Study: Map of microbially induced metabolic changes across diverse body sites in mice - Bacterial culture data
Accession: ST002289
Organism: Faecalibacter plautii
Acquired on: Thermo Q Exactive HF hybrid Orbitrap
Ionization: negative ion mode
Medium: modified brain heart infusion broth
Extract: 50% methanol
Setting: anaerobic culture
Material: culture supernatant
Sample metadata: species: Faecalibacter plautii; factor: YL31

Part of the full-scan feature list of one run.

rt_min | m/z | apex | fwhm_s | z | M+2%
8.58 | 310.151 | 3.1e4 | 3 | - | -
8.58 | 333.140 | 3.0e4 | 3 | - | -
8.58 | 444.226 | 2.8e4 | 2 | - | -
8.58 | 209.997 | 2.6e4 | 3 | - | -
8.58 | 110.072 | 1.4e4 | 3 | - | -
8.58 | 698.309 | 1.3e4 | 4 | - | -
8.58 | 245.042 | 1.2e4 | 3 | - | -
8.59 | 289.114 | 1.6e4 | 6 | - | -
8.59 | 359.228 | 1.5e4 | 4 | - | -
8.60 | 374.130 | 6.7e4 | 2 | 1 | -
8.60 | 644.306 | 6.1e4 | 3 | - | -
8.60 | 192.928 | 4.4e4 | 86 | - | -
8.60 | 243.061 | 2.8e4 | 3 | - | -
8.60 | 382.171 | 1.5e4 | 8 | - | -
8.60 | 373.207 | 1.4e4 | 6 | - | -
8.60 | 347.119 | 1.4e4 | 6 | - | -
8.60 | 169.952 | 1.3e4 | 10 | - | -
8.60 | 297.021 | 1.2e4 | 4 | - | -
8.61 | 488.198 | 8.9e4 | 3 | 1 | -
8.61 | 333.058 | 5.0e4 | 3 | - | -
8.61 | 146.923 | 4.5e4 | 26 | - | -
8.61 | 335.156 | 3.3e4 | 4 | - | -
8.61 | 444.172 | 2.0e4 | 2 | - | -
8.61 | 267.010 | 1.2e4 | 4 | - | -
8.61 | 242.150 | 1.2e4 | 4 | - | -
8.63 | 404.140 | 3.7e4 | 3 | - | -
8.63 | 462.182 | 2.8e4 | 3 | - | -
8.63 | 270.156 | 2.6e4 | 3 | - | -
8.63 | 406.218 | 1.9e4 | 4 | - | -
8.63 | 361.135 | 1.8e4 | 3 | - | -
8.63 | 119.924 | 1.7e4 | 20 | - | -
8.63 | 331.197 | 1.6e4 | 3 | - | -
8.63 | 348.103 | 1.2e4 | 3 | - | -
8.63 | 418.156 | 1.0e4 | 3 | - | -
8.64 | 322.043 | 8.6e4 | 4 | 1 | -
8.64 | 255.109 | 6.5e4 | 5 | 1 | -
8.64 | 264.145 | 6.0e4 | 3 | 1 | -
8.64 | 389.130 | 3.9e4 | 5 | - | -
8.64 | 224.067 | 3.6e4 | 3 | - | -
8.64 | 317.145 | 3.0e4 | 3 | - | -
8.64 | 171.040 | 2.9e4 | 3 | - | -
8.64 | 157.967 | 1.8e4 | 24 | - | -
8.64 | 189.051 | 1.2e4 | 3 | - | -
8.64 | 345.213 | 1.1e4 | 5 | - | -
8.65 | 244.140 | 5.2e4 | 3 | - | -
8.65 | 175.957 | 2.0e4 | 20 | - | -
8.65 | 362.049 | 1.3e4 | 5 | - | -
8.67 | 230.125 | 9.4e4 | 2 | - | -
8.67 | 211.083 | 8.6e4 | 2 | - | -
8.67 | 241.093 | 6.8e4 | 2 | - | -
8.67 | 247.056 | 4.2e4 | 4 | - | -
8.67 | 283.103 | 3.1e4 | 5 | - | -
8.67 | 172.946 | 2.8e4 | 24 | - | -
8.67 | 300.047 | 2.7e4 | 4 | - | -
8.67 | 318.129 | 2.4e4 | 3 | - | -
8.67 | 219.061 | 1.8e4 | 3 | - | -
8.67 | 443.629 | 1.7e4 | 5 | 2 | -
8.67 | 201.051 | 1.7e4 | 3 | - | -
8.67 | 549.214 | 1.5e4 | 2 | - | -
8.67 | 259.021 | 1.5e4 | 5 | - | -
8.67 | 100.914 | 1.4e4 | 20 | - | -
8.67 | 202.957 | 1.2e4 | 10 | - | -
8.67 | 312.130 | 1.2e4 | 2 | - | -
8.67 | 282.119 | 1.0e4 | 4 | - | -
8.67 | 460.166 | 1.0e4 | 2 | - | -
8.68 | 260.135 | 4.4e4 | 3 | - | -
8.68 | 260.087 | 3.7e4 | 3 | - | -
8.69 | 239.015 | 8.8e4 | 3 | - | -
8.69 | 129.936 | 7.2e4 | 5 | - | -
8.69 | 114.988 | 4.9e4 | 4 | - | -
8.69 | 145.931 | 4.7e4 | 23 | - | -
8.69 | 203.928 | 3.2e4 | 14 | - | -
8.69 | 128.928 | 2.8e4 | 17 | - | -
8.69 | 272.958 | 2.8e4 | 2 | - | -
8.69 | 114.949 | 2.0e4 | 12 | - | -
8.69 | 97.931 | 2.0e4 | 23 | - | -
8.69 | 260.124 | 2.0e4 | 3 | - | -
8.69 | 538.703 | 1.5e4 | 3 | - | -
8.69 | 246.072 | 1.4e4 | 3 | - | -
8.69 | 289.032 | 1.4e4 | 4 | - | -
8.69 | 119.907 | 1.3e4 | 3 | - | -
8.69 | 174.933 | 1.3e4 | 11 | - | -
8.69 | 177.902 | 1.2e4 | 5 | - | -
8.69 | 83.930 | 1.2e4 | 8 | - | -
8.70 | 142.928 | 7.0e4 | 9 | - | -
8.70 | 226.965 | 4.3e4 | 3 | - | -
8.70 | 302.145 | 3.0e4 | 5 | - | -
8.70 | 174.925 | 2.3e4 | 6 | - | -
8.70 | 163.897 | 1.9e4 | 4 | - | -
8.70 | 102.988 | 1.8e4 | 3 | - | -
8.70 | 160.935 | 1.6e4 | 4 | - | -
8.70 | 245.946 | 1.6e4 | 10 | - | -
8.70 | 200.934 | 1.2e4 | 20 | - | -
8.70 | 257.113 | 1.1e4 | 5 | - | -
8.70 | 189.920 | 1.1e4 | 10 | - | -
8.70 | 157.900 | 1.1e4 | 11 | - | -
8.72 | 217.118 | 1.9e4 | 3 | - | -
8.72 | 100.952 | 1.6e4 | 23 | - | -
8.72 | 115.943 | 1.4e4 | 23 | - | -
8.73 | 331.161 | 3.1e4 | 4 | - | -
